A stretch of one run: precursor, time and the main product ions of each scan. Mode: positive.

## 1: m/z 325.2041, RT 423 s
(184.209,5)
(186.223,30)
(187.226,4)
(233.066,4)
(269.138,8)
(325.203,100)

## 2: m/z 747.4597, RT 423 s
(133.087,2)
(315.102,4)
(371.164,2)
(389.177,10)
(445.242,100)
(446.245,27)
(447.248,4)

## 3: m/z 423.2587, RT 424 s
(134.985,26)
(152.996,28)
(162.980,37)
(180.991,100)
(181.995,5)
(199.002,6)
(237.055,4)

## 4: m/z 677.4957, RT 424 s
(184.075,1)
(337.108,1)
(365.142,2)
(366.148,1)
(619.454,1)
(675.476,1)
(677.495,100)

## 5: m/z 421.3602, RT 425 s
(71.086,3)
(85.101,2)
(89.060,20)
(133.087,21)
(134.984,20)
(151.100,2)
(152.996,28)
(162.981,36)
(177.113,5)
(180.991,100)
(181.997,3)
(199.001,5)
(237.055,4)
(239.152,7)
(365.196,2)

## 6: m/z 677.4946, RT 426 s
(337.111,1)
(355.287,1)
(365.143,3)
(619.452,2)
(620.455,1)
(635.412,1)
(675.479,1)
(677.494,100)

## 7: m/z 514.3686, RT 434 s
(81.031,19)
(117.091,40)
(157.123,14)
(175.133,19)
(176.137,12)
(233.176,17)
(255.161,11)
(313.202,26)
(331.213,16)
(371.242,12)
(389.254,45)
(399.302,10)
(409.198,10)
(443.342,13)
(445.284,16)
(447.298,38)
(448.304,16)
(487.349,11)
(505.344,22)
(511.261,12)
(511.342,100)
(511.847,81)
(512.345,48)
(514.368,27)

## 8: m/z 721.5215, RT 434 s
(133.082,1)
(227.127,1)
(337.110,3)
(355.284,2)
(365.144,1)
(407.190,3)
(443.249,1)
(497.279,1)
(545.256,1)
(663.498,1)
(699.390,1)
(699.723,2)
(703.446,1)
(717.945,1)
(718.464,2)
(718.540,1)
(719.456,3)
(719.505,4)
(721.521,100)

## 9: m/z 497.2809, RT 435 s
(293.140,2)
(294.141,1)
(295.152,1)
(321.135,1)
(367.141,3)
(367.216,2)
(385.154,2)
(395.209,4)
(396.214,1)
(423.207,2)
(441.217,14)
(442.222,4)
(495.350,1)
(497.281,100)

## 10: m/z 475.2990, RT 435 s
(97.029,3)
(113.023,5)
(123.008,34)
(124.013,2)
(141.019,87)
(142.021,5)
(151.005,2)
(159.030,60)
(160.033,2)
(169.014,100)
(170.017,9)
(187.025,60)
(188.026,2)
(197.009,17)
(197.080,8)
(215.020,18)
(225.078,6)
(243.089,4)
(472.344,5)
(473.333,5)

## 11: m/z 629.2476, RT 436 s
(89.056,1)
(138.090,1)
(149.062,1)
(163.076,1)
(189.017,2)
(243.103,1)
(261.112,29)
(262.117,3)
(287.095,2)
(337.110,1)
(338.107,1)
(385.166,1)
(409.132,25)
(410.136,10)
(411.141,1)
(449.163,1)
(450.399,1)
(507.207,12)
(508.215,3)
(509.208,1)
(531.307,1)
(549.313,1)
(559.302,1)
(626.002,1)
(626.347,4)
(626.675,1)
(627.386,2)
(629.247,100)

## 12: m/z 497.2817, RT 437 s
(135.049,2)
(153.052,2)
(169.048,2)
(267.167,3)
(293.140,2)
(295.158,3)
(303.187,5)
(367.147,3)
(367.213,5)
(395.216,5)
(441.219,12)
(442.220,2)
(453.349,2)
(494.327,2)
(495.317,4)
(497.280,100)

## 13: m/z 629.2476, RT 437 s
(105.033,1)
(149.060,1)
(163.077,1)
(189.019,2)
(243.101,1)
(261.113,38)
(262.116,5)
(287.090,4)
(409.078,1)
(409.133,33)
(410.133,8)
(411.140,1)
(507.207,15)
(508.211,6)
(509.208,1)
(531.273,1)
(587.246,1)
(626.011,1)
(626.349,3)
(626.422,1)
(626.671,1)
(627.025,2)
(627.385,2)
(627.454,1)
(629.248,100)

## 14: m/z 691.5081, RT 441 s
(154.089,1)
(227.132,1)
(337.109,2)
(355.293,1)
(365.136,1)
(387.275,1)
(507.362,1)
(531.277,1)
(531.389,1)
(688.423,1)
(688.479,2)
(689.160,1)
(689.434,4)
(689.491,6)
(689.768,1)
(691.508,100)

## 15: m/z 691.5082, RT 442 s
(133.087,1)
(142.092,1)
(154.087,4)
(172.096,1)
(337.107,3)
(365.143,1)
(510.424,2)
(670.053,1)
(687.886,1)
(688.406,1)
(688.495,2)
(689.492,4)
(689.948,1)
(691.510,100)

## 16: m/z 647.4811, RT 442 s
(203.059,1)
(337.109,20)
(338.110,2)
(525.253,1)
(531.276,1)
(532.274,1)
(543.273,1)
(644.382,1)
(644.452,2)
(645.410,3)
(645.473,3)
(645.713,1)
(647.481,100)

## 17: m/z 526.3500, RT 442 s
(89.061,2)
(133.087,6)
(195.104,2)
(233.079,2)
(233.118,2)
(263.051,4)
(319.114,11)
(320.114,2)
(321.097,2)
(375.177,35)
(376.179,5)
(429.274,3)
(431.239,11)
(483.358,2)
(485.333,2)
(487.305,3)
(523.304,3)
(523.356,5)
(524.352,100)
(526.350,66)

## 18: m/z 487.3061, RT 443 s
(263.050,54)
(264.051,7)
(319.114,79)
(320.118,15)
(321.122,3)
(375.177,100)
(376.181,22)
(377.183,4)
(431.240,11)
(432.245,4)
(485.355,3)

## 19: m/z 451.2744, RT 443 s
(125.060,1)
(139.076,1)
(145.100,1)
(147.116,1)
(149.098,1)
(163.113,4)
(175.112,3)
(187.150,3)
(189.166,2)
(191.109,1)
(201.166,1)
(205.161,13)
(206.165,2)
(207.178,1)
(215.145,5)
(219.177,1)
(229.161,8)
(230.164,2)
(233.156,14)
(234.156,1)
(247.172,2)
(313.205,1)
(321.133,1)
(395.211,9)
(396.214,4)
(435.333,9)
(436.333,1)
(451.273,100)

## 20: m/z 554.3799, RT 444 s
(283.267,1)
(284.265,1)
(493.342,1)
(497.362,1)
(510.295,2)
(511.293,1)
(551.305,1)
(551.647,1)
(552.367,1)
(554.381,100)

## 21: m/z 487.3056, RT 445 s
(97.063,2)
(141.091,3)
(263.050,41)
(264.053,6)
(319.114,74)
(320.118,14)
(375.178,100)
(376.182,22)
(377.187,4)
(431.238,12)
(432.244,3)
(485.357,8)

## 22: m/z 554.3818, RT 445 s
(510.295,2)
(511.298,1)
(551.363,1)
(551.641,1)
(551.871,1)
(552.364,1)
(554.381,100)

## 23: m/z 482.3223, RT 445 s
(95.085,7)
(201.164,7)
(263.049,29)
(319.114,87)
(375.178,100)
(431.241,7)
(479.323,14)
(482.321,48)

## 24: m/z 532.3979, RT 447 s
(87.044,30)
(99.079,12)
(115.079,15)
(117.091,50)
(163.077,25)
(175.134,23)
(233.116,22)
(235.136,16)
(277.217,16)
(319.230,14)
(477.339,17)
(491.329,16)
(495.348,34)
(529.384,100)
(530.366,44)

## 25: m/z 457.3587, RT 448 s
(81.070,4)
(95.086,6)
(107.086,2)
(111.081,2)
(119.086,2)
(121.100,4)
(123.116,4)
(133.101,2)
(135.116,4)
(137.134,3)
(149.133,2)
(161.133,2)
(199.147,2)
(229.196,2)
(245.229,14)
(246.233,3)
(269.228,4)
(295.198,2)
(313.213,3)
(325.293,5)
(326.299,2)
(331.223,3)
(409.350,2)
(421.354,2)
(439.363,4)
(440.367,2)
(455.351,3)
(457.357,100)

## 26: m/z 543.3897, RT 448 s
(81.031,16)
(117.090,81)
(175.135,54)
(233.173,22)
(255.158,17)
(273.166,18)
(313.203,56)
(331.210,43)
(332.213,17)
(389.258,88)
(391.297,13)
(429.297,17)
(447.301,100)
(501.356,15)
(505.343,78)
(506.348,18)
(540.355,28)
(541.371,37)

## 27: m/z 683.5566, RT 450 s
(231.145,3)
(350.262,12)
(350.764,5)
(353.271,100)
(354.275,22)
(355.279,3)
(681.467,5)

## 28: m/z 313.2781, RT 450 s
(85.101,6)
(105.033,30)
(121.102,4)
(149.061,100)
(150.064,13)
(313.279,6)

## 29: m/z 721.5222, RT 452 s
(411.365,1)
(718.466,1)
(718.532,1)
(719.088,1)
(719.470,2)
(721.520,100)

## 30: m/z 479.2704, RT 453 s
(135.116,5)
(147.116,8)
(275.276,4)
(387.333,5)
(397.319,5)
(423.206,33)
(424.205,10)
(461.328,4)
(462.334,5)
(477.256,4)
(477.330,8)
(477.394,4)
(479.266,100)

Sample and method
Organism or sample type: Homo sapiens
Acquired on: maXis
Study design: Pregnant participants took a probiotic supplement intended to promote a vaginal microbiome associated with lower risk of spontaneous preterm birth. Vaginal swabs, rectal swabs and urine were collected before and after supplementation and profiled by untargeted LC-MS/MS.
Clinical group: pregnant
Method: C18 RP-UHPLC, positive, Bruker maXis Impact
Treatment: after probiotic supplement
Material: rectal swab
Dataset: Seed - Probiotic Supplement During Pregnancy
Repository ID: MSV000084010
